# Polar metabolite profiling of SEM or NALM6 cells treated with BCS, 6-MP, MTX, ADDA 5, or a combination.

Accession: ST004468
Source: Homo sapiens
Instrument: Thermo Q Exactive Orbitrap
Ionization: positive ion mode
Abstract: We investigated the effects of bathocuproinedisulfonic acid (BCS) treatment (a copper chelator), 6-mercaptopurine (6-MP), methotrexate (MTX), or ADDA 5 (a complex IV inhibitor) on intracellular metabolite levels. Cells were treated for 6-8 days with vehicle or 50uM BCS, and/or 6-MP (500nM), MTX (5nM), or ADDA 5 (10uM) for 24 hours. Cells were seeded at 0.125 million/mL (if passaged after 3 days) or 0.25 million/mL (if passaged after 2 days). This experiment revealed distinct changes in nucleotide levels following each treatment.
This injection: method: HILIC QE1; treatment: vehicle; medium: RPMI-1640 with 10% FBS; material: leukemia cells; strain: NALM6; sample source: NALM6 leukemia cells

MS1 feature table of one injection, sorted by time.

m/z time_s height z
372.139 378 1.6e5 -
151.050 378 1.6e5 -
256.081 378 1.6e5 -
431.075 378 1.2e5 -
146.081 378 1.1e5 -
165.066 379 2.0e5 -
474.063 379 1.2e5 -
261.060 381 7.0e5 -
156.074 381 6.9e5 -
319.065 381 6.8e5 -
211.071 381 5.4e5 -
279.070 381 4.0e5 -
124.099 381 3.8e5 -
317.097 381 3.6e5 -
241.081 381 2.9e5 -
302.086 381 2.8e5 -
227.066 381 2.8e5 -
289.055 381 2.8e5 -
143.045 381 2.4e5 -
285.071 381 2.3e5 -
419.129 381 2.2e5 -
384.153 381 2.2e5 -
304.102 381 2.1e5 -
316.113 381 2.1e5 -
318.118 381 2.0e5 -
277.074 381 2.0e5 -
379.107 381 1.9e5 -
380.091 381 1.8e5 -
396.085 381 1.6e5 -
383.137 381 1.6e5 -
344.097 381 1.6e5 -
255.061 381 1.5e5 -
150.055 381 1.5e5 -
182.045 381 1.3e5 -
226.071 381 1.3e5 -
135.080 381 1.2e5 -
142.050 383 8.3e5 -
306.081 383 8.1e5 -
230.065 383 8.1e5 -
130.067 383 7.5e5 -
213.087 383 6.1e5 -
119.049 383 6.0e5 -
431.094 383 5.8e5 -
147.044 383 5.8e5 -
109.039 383 5.6e5 -
377.118 383 5.5e5 -
277.102 383 5.4e5 -
169.060 383 4.8e5 -
127.076 383 4.7e5 -
321.129 383 4.3e5 -
319.113 383 4.2e5 -
191.105 383 4.0e5 -
212.102 383 4.0e5 -
156.065 383 3.8e5 -
454.177 383 3.6e5 -
331.113 383 3.4e5 -
228.050 383 3.3e5 -
195.122 383 3.2e5 -
371.071 383 3.2e5 -
304.085 383 3.1e5 -
228.061 383 2.9e5 -
116.074 383 2.8e5 -
371.108 383 2.8e5 -
329.097 383 2.7e5 -
444.149 383 2.7e5 -
176.091 383 2.6e5 -
389.118 383 2.5e5 -
341.098 383 2.4e5 -
301.102 383 2.3e5 -
173.081 383 2.2e5 -
345.129 383 2.2e5 -
273.107 383 2.2e5 -
190.107 383 2.1e5 -
390.120 383 2.1e5 -
317.048 383 2.0e5 -
762.592 383 1.9e5 -
302.098 383 1.9e5 -
324.039 383 1.9e5 -
291.082 383 1.7e5 -
445.108 383 1.7e5 -
572.117 383 1.6e5 -
255.097 383 1.6e5 -
198.089 383 1.6e5 -
332.097 383 1.6e5 -
231.061 383 1.6e5 -
360.092 383 1.5e5 -
197.055 383 1.5e5 -
316.102 383 1.5e5 -
239.148 383 1.5e5 -
124.039 383 1.3e5 -
227.055 384 3.8e5 -
212.055 384 3.3e5 -
208.103 384 2.9e5 -
393.038 384 2.7e5 -
308.097 384 2.2e5 -
732.552 384 2.0e5 -
286.055 384 1.9e5 -
112.075 384 1.7e5 -
214.090 384 1.7e5 -
411.150 384 1.3e5 -
90.091 384 1.2e5 -
382.134 386 6.5e5 -
124.093 386 4.0e5 -
197.044 386 3.9e5 -
142.095 386 3.6e5 -
221.113 386 3.6e5 -
143.034 386 2.5e5 -
118.065 386 2.3e5 -
293.106 386 2.3e5 -
193.060 386 2.2e5 -
209.044 386 2.2e5 -
113.023 386 1.9e5 -
327.103 386 1.8e5 -
344.058 386 1.8e5 -
258.108 386 1.7e5 -
223.100 386 1.5e5 -
285.108 386 1.4e5 -
183.028 386 1.4e5 -
121.076 386 1.3e5 -
144.982 387 6.8e5 -
236.076 387 4.9e5 -
186.076 387 4.2e5 -
175.071 387 3.6e5 -
148.097 387 3.5e5 -
251.095 387 3.4e5 -
396.199 387 2.7e5 -
168.065 387 2.4e5 -
144.096 387 2.2e5 -
352.320 387 1.5e5 -
152.070 387 1.3e5 -
291.118 389 5.4e5 -
126.055 389 3.2e5 -
244.129 389 3.1e5 -
378.169 389 2.1e5 -
215.102 389 1.7e5 -
338.157 389 1.6e5 -
229.199 389 1.3e5 -
174.076 391 6.2e5 -
444.125 391 3.3e5 -
292.113 391 2.1e5 -
409.117 391 1.8e5 -
124.082 392 7.0e5 -
226.180 392 6.8e5 -
75.055 392 5.7e5 -
206.102 392 5.4e5 -
321.092 392 4.8e5 -
184.108 392 4.7e5 -
246.060 392 4.3e5 -
198.076 392 4.3e5 -
376.134 392 4.2e5 -
385.128 392 4.0e5 -
434.094 392 3.8e5 -
88.112 392 3.8e5 -
787.603 392 3.2e5 -
789.619 392 2.8e5 -
307.065 392 2.7e5 -
346.088 392 2.7e5 -
734.568 392 2.7e5 -
267.083 392 2.6e5 -
233.113 392 2.6e5 -
746.604 392 2.5e5 -
200.055 392 2.4e5 -
152.056 392 2.2e5 -
335.108 392 2.1e5 -
246.097 392 1.9e5 -
128.070 392 1.9e5 -
537.191 392 1.8e5 -
86.060 392 1.8e5 -
412.389 392 1.7e5 -
138.091 392 1.6e5 -
129.066 392 1.6e5 -
251.185 392 1.5e5 -
168.011 392 1.5e5 -
551.983 392 1.5e5 -
282.116 392 1.4e5 -
419.113 392 1.3e5 -
718.572 392 1.3e5 -
117.066 392 1.2e5 -
204.086 394 8.1e5 -
150.076 394 4.7e5 -
333.129 394 4.3e5 -
244.190 394 4.1e5 -
313.102 394 4.0e5 -
247.128 394 3.9e5 -
264.071 394 3.8e5 -
171.040 394 3.2e5 -
225.071 394 3.1e5 -
288.071 394 2.7e5 -
213.123 394 2.3e5 -
215.055 394 2.3e5 -
352.087 394 2.2e5 -
162.039 394 2.1e5 -
166.050 394 2.0e5 -
330.081 394 1.7e5 -
223.071 394 1.7e5 -
161.092 394 1.7e5 -
374.119 394 1.7e5 -
312.126 394 1.6e5 -
404.130 394 1.6e5 -
205.082 394 1.5e5 -
345.092 394 1.5e5 -
168.069 394 1.1e5 -
281.139 395 3.8e5 -
146.980 395 3.3e5 -
246.001 395 2.3e5 -
136.112 395 1.4e5 -
160.096 395 1.4e5 -
390.103 395 1.3e5 -
234.060 395 1.2e5 -
417.113 397 6.5e5 -
348.092 397 5.1e5 -
380.167 397 4.7e5 -
166.097 397 2.7e5 -
334.076 397 2.1e5 -
367.017 397 1.9e5 -
299.087 397 1.9e5 -
180.065 397 1.4e5 -
753.099 397 1.2e5 -
236.014 399 5.8e5 -
761.587 399 5.7e5 -
810.132 399 5.0e5 1
140.034 399 2.3e5 -
240.050 399 2.2e5 -
370.074 399 1.8e5 -
225.086 399 1.6e5 -
442.109 399 1.4e5 -
186.039 399 1.4e5 -
202.180 399 1.4e5 -
147.091 399 1.2e5 -
171.063 399 1.2e5 -
354.227 399 1.2e5 -
260.076 400 7.5e5 -
256.045 400 6.9e5 -
243.097 400 6.5e5 -
279.118 400 5.9e5 -
318.079 400 5.9e5 -
287.087 400 5.8e5 -
154.043 400 4.3e5 -
242.065 400 3.9e5 -
379.087 400 2.8e5 -
203.054 400 2.7e5 -
362.108 400 2.2e5 -
174.063 400 1.7e5 -
313.066 400 1.5e5 -
406.098 400 1.5e5 -
663.453 400 1.4e5 -
282.132 400 1.2e5 -
277.074 400 1.2e5 -
270.059 400 1.2e5 -
401.068 400 1.2e5 -
82.052 402 1.8e5 -
307.039 402 1.8e5 -
503.229 402 1.3e5 -
123.079 404 4.9e5 -
140.053 404 9.0e4 -
237.163 404 8.9e4 -
100.039 404 8.4e4 -
152.034 407 2.3e5 -
219.061 407 1.7e5 -
123.055 408 5.3e5 -
216.050 408 3.7e5 -
204.063 408 3.0e5 -
315.118 408 2.7e5 -
342.080 408 1.4e5 -
89.034 410 6.1e5 -
203.058 410 2.6e5 -
243.047 410 2.4e5 -
173.021 410 1.6e5 -
388.134 410 1.2e5 -
269.039 413 6.9e5 -
185.064 413 1.5e5 -
428.384 413 1.4e5 -
185.049 413 1.1e5 -
262.092 415 8.0e5 -
252.107 415 7.3e5 -
124.082 415 7.2e5 -
430.108 415 7.1e5 -
786.600 415 5.9e5 -
666.131 415 5.8e5 1
788.615 415 5.2e5 -
149.034 415 3.8e5 -
160.060 415 3.7e5 -
353.043 415 3.2e5 -
154.050 415 3.2e5 -
280.102 415 3.2e5 -
298.093 415 3.1e5 -
506.257 415 2.9e5 -
305.001 415 2.8e5 -
426.096 415 2.6e5 -
264.107 415 2.5e5 -
306.118 415 2.3e5 -
126.093 415 2.1e5 -
522.251 415 2.0e5 -
124.096 415 1.9e5 -
395.054 415 1.9e5 -
186.052 415 1.7e5 -
356.167 415 1.7e5 -
459.172 415 1.4e5 -
347.088 415 1.3e5 -
234.148 415 1.3e5 -
237.196 415 1.2e5 -
316.102 415 1.1e5 -
349.087 415 1.1e5 -
393.113 415 1.0e5 -
124.083 416 7.3e5 -
168.076 416 5.3e5 -
124.093 416 3.1e5 -
295.113 416 3.1e5 -
244.081 416 2.7e5 -
124.123 416 2.2e5 -
99.055 416 1.9e5 -
220.100 416 1.6e5 -
445.177 416 1.5e5 -
537.191 416 1.5e5 -
300.994 416 1.5e5 -
151.050 416 1.4e5 -
364.123 416 1.4e5 -
245.113 416 1.3e5 -
332.061 416 1.1e5 -
171.112 418 7.8e5 -
190.071 418 6.4e5 -
326.088 418 5.0e5 -
158.044 418 4.0e5 -
354.083 418 3.5e5 -
342.048 418 2.8e5 -
305.134 418 2.6e5 -
314.053 418 2.5e5 -
370.043 418 2.2e5 -
206.066 418 2.2e5 -
324.092 418 1.7e5 -
335.108 418 1.4e5 -
325.092 418 1.3e5 -
210.061 418 1.2e5 -
419.113 418 1.2e5 -
232.092 418 1.1e5 -
88.076 420 6.0e5 -
271.092 420 5.9e5 -
104.070 420 4.5e5 -
146.044 420 4.5e5 -
320.097 420 4.4e5 -
359.071 420 3.8e5 -
146.081 420 3.2e5 -
463.119 420 3.0e5 -
209.003 420 2.9e5 -
177.088 420 2.8e5 -
180.086 420 2.7e5 -
218.065 420 2.6e5 -
331.044 420 2.4e5 -
513.146 420 2.3e5 -
301.048 420 2.2e5 -
176.055 420 2.2e5 -
292.066 420 2.2e5 -
118.050 420 2.0e5 -
410.082 420 2.0e5 -
249.079 420 1.7e5 -
300.070 420 1.5e5 -
150.055 420 1.5e5 -
282.117 420 1.5e5 -
403.118 420 1.5e5 -
228.232 420 1.3e5 -
407.129 420 1.2e5 -
135.101 420 1.2e5 -
326.106 420 1.2e5 -
360.092 420 1.2e5 -
236.149 420 1.1e5 -
197.055 420 1.1e5 -
330.129 420 9.9e4 -
152.070 420 9.3e4 -
407.021 421 4.2e5 -
333.092 421 2.4e5 -
181.060 421 2.3e5 -
399.103 421 2.3e5 -
303.049 421 2.2e5 -
237.108 421 2.0e5 -
124.077 421 1.4e5 -
412.389 421 1.1e5 -
198.149 421 1.0e5 -
168.069 421 1.0e5 -
262.103 426 2.3e5 -
261.072 428 4.0e5 -
359.039 428 1.8e5 -
357.081 428 1.0e5 -
102.091 428 7.6e4 -
254.107 429 2.9e5 -
224.066 429 1.8e5 -
234.076 429 1.2e5 -
294.069 429 1.1e5 -
202.108 431 1.2e5 -
380.118 434 2.0e5 -
291.082 434 1.8e5 -
214.180 434 1.3e5 -
354.227 434 1.2e5 -
72.044 434 1.1e5 -
147.040 434 1.0e5 -
231.061 434 9.5e4 -
220.081 436 7.6e5 -
263.087 436 5.8e5 -
232.042 436 5.1e5 -
272.087 436 3.9e5 -
265.103 436 3.1e5 -
